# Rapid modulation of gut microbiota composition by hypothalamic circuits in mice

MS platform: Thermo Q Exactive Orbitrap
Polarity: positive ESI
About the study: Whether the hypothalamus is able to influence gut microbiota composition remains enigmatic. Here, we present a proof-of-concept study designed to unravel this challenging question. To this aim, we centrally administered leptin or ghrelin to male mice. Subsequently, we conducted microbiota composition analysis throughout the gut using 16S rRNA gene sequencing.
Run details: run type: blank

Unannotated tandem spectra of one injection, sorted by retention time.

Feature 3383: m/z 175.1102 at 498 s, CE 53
INTENSE:
110.078; 128.101
MODERATE:
97.074; 100.066; 111.081; 129.105
FAINT:
56.049; 57.052; 84.071; 85.074; 98.078; 99.090; 100.093; 101.069; 111.065; 113.069; 139.076; 151.104; 157.086; 175.110

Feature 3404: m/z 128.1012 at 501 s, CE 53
INTENSE:
110.078; 128.101
MODERATE:
97.075; 99.090; 100.066; 101.069
FAINT:
54.033; 56.049; 57.052; 70.065; 82.065; 98.077; 111.065; 111.081

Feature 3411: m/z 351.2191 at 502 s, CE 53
INTENSE:
111.081; 129.105; 176.114
MODERATE:
98.078; 101.069
FAINT:
55.037; 57.052; 83.058; 85.074; 92.002; 100.093; 110.073; 114.073; 140.080; 152.107; 155.145

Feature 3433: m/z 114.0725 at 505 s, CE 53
INTENSE:
86.071; 104.082
MODERATE:
57.045; 72.045

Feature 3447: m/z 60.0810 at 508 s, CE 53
INTENSE:
60.081
MODERATE:
60.045

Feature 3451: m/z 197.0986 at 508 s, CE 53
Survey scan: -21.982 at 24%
INTENSE:
60.057; 63.018; 109.063; 138.049; 197.099
MODERATE:
58.065; 101.084; 151.074; 174.027

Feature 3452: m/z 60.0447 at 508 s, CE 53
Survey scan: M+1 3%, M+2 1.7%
INTENSE:
53.174

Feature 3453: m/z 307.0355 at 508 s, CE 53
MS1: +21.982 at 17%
INTENSE:
98.078; 111.081; 129.105; 266.009
MODERATE:
65.046; 224.008; 236.983

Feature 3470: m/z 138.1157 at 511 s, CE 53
INTENSE:
91.107
MODERATE:
91.113; 92.110; 121.065
FAINT:
95.049; 117.117; 138.116

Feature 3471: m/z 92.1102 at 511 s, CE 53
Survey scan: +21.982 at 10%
INTENSE:
52.019; 92.110
MODERATE:
53.010; 56.013; 72.081

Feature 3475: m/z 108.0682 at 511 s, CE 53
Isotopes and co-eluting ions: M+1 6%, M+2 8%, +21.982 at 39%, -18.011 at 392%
INTENSE:
51.060; 63.000; 72.071; 74.907; 90.082; 95.959

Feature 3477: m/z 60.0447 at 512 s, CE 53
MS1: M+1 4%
INTENSE:
60.081
MODERATE:
60.045

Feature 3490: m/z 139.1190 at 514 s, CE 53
INTENSE:
92.110
FAINT:
139.119

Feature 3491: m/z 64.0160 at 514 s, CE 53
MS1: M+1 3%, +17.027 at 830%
INTENSE:
50.155; 51.893; 61.290; 64.018

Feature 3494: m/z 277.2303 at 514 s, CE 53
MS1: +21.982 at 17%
INTENSE:
92.110; 139.119
FAINT:
58.001; 192.188

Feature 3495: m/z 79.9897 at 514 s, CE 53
INTENSE:
76.728; 78.380

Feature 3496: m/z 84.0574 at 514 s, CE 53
INTENSE:
53.003; 56.050

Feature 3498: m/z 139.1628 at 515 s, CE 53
INTENSE:
92.110

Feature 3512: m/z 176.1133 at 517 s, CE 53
INTENSE:
111.081; 129.105
MODERATE:
85.075; 98.078; 101.069
FAINT:
55.037; 57.052; 100.093; 114.073; 140.079; 176.114

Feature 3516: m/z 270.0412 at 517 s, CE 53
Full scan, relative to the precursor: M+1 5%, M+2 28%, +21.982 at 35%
INTENSE:
92.110; 229.016; 247.026; 270.041
MODERATE:
88.968; 92.002; 236.918

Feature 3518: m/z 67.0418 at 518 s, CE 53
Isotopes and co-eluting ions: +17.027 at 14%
INTENSE:
60.961; 62.956

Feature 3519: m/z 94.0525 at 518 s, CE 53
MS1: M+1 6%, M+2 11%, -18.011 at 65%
INTENSE:
51.035; 52.019; 54.655; 56.622; 58.505; 63.491; 65.674; 73.536; 92.003

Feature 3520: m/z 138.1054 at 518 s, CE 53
INTENSE:
75.076; 91.107
MODERATE:
91.113; 92.110; 120.095; 121.065
FAINT:
92.002; 103.054; 138.105

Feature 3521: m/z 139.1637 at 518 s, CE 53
INTENSE:
92.110

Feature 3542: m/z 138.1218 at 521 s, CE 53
INTENSE:
75.076; 91.107
MODERATE:
91.113; 92.001; 92.110; 103.860; 120.095; 121.065
FAINT:
91.055; 110.071

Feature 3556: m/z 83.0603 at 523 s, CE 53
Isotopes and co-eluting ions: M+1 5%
INTENSE:
83.061

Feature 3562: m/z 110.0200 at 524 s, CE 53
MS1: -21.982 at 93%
INTENSE:
64.997; 69.045

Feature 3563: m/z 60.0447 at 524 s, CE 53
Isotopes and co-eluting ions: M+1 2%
INTENSE:
53.971; 54.730; 56.100; 56.154

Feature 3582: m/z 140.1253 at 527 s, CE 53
INTENSE:
92.110; 93.117
MODERATE:
74.087; 75.093; 92.002; 96.045
FAINT:
50.945

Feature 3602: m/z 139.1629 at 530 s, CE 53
INTENSE:
92.110
MODERATE:
74.087
FAINT:
60.057; 61.065; 62.072

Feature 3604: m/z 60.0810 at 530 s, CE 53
INTENSE:
60.081
MODERATE:
60.045

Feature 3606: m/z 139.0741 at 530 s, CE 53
INTENSE:
92.110
MODERATE:
74.087
FAINT:
60.057; 61.065; 62.073

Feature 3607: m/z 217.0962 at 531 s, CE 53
INTENSE:
111.081; 129.105
MODERATE:
92.110; 98.078; 101.069; 176.114
FAINT:
50.051; 55.037; 57.052; 57.966; 74.087; 74.097; 83.059; 85.074; 92.900; 100.093; 102.866; 140.080; 187.903

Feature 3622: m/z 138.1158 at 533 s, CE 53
INTENSE:
91.107
MODERATE:
73.083; 74.087; 92.110; 121.065
FAINT:
61.065; 84.063; 138.115

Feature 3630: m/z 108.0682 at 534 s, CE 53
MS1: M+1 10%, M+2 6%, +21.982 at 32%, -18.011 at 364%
INTENSE:
63.000
MODERATE:
50.995

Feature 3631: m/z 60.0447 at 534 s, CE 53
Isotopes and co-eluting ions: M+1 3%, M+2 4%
INTENSE:
60.081
MODERATE:
60.045

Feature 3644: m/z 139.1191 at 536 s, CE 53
INTENSE:
92.110
MODERATE:
74.087
FAINT:
60.057; 61.065; 62.072; 139.119

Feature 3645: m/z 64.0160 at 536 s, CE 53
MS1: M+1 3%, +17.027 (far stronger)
INTENSE:
56.330; 60.152; 61.715; 64.018

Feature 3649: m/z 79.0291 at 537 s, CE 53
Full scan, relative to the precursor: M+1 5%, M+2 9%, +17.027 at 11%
INTENSE:
52.019
MODERATE:
79.029

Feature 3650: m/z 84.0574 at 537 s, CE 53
INTENSE:
56.050
